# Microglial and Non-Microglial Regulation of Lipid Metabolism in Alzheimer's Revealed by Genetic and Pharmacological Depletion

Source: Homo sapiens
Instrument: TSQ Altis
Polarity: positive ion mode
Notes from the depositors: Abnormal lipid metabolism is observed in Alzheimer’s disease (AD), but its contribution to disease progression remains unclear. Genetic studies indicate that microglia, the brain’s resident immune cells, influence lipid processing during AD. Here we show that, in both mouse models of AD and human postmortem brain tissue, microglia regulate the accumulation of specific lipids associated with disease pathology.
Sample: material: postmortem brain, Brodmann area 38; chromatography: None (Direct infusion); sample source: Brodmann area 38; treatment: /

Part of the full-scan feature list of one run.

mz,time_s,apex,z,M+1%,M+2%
831.4,403,4.6e5,-,-,-
807.3,403,4.4e5,-,-,-
705.9,403,3.9e5,-,-,-
687.4,403,3.9e5,-,-,-
822.2,403,3.8e5,-,-,-
993.5,403,3.6e5,-,-,-
619.1,403,3.2e5,-,-,-
661.0,403,3.1e5,-,-,-
859.2,403,3.0e5,-,-,-
826.0,404,3.4e5,-,-,-
898.9,404,3.3e5,-,-,-
866.4,404,3.3e5,-,-,-
972.3,404,3.2e5,-,-,-
935.6,404,3.1e5,-,-,-
997.7,404,2.9e5,-,-,-
976.6,404,2.9e5,-,-,-
748.6,405,5.7e5,-,-,-
708.2,405,4.4e5,-,-,-
686.1,405,3.4e5,-,-,-
612.5,405,3.3e5,-,-,-
611.6,405,2.9e5,-,-,-
625.8,406,4.1e5,-,-,-
604.7,406,3.6e5,-,-,-
773.1,406,3.2e5,-,-,-
867.9,406,3.2e5,-,-,-
635.2,406,3.5e5,-,-,-
996.8,406,3.1e5,-,-,-
868.6,406,3.1e5,-,-,-
729.3,406,3.1e5,-,-,-
750.2,407,5.1e5,-,-,-
858.4,407,3.5e5,-,-,-
897.8,407,3.1e5,-,-,-
718.0,407,3.1e5,-,-,-
622.4,408,3.9e5,-,-,-
928.4,408,3.5e5,-,-,-
771.3,409,5.6e5,-,-,-
632.6,409,4.5e5,-,-,-
942.8,409,3.5e5,-,-,-
629.1,409,3.2e5,-,-,-
719.2,410,4.1e5,-,-,-
655.6,410,3.8e5,-,-,-
637.0,410,3.6e5,-,-,-
909.4,410,3.5e5,-,-,-
843.2,410,3.1e5,-,-,-
918.7,410,3.8e5,-,-,-
650.6,410,3.4e5,-,-,-
913.0,410,3.1e5,-,-,-
913.6,411,5.4e5,-,-,-
699.8,411,3.5e5,-,-,-
779.9,412,1.1e6,-,-,-
723.8,412,8.3e5,-,-,-
840.8,412,3.9e5,-,-,-
633.5,412,3.8e5,-,-,-
751.0,412,3.3e5,-,-,-
727.9,413,3.4e5,-,-,-
753.0,414,6.1e5,-,-,-
717.5,414,4.4e5,-,-,-
841.8,414,2.9e5,-,-,-
963.0,415,3.0e5,-,-,-
908.6,417,3.0e5,-,-,-
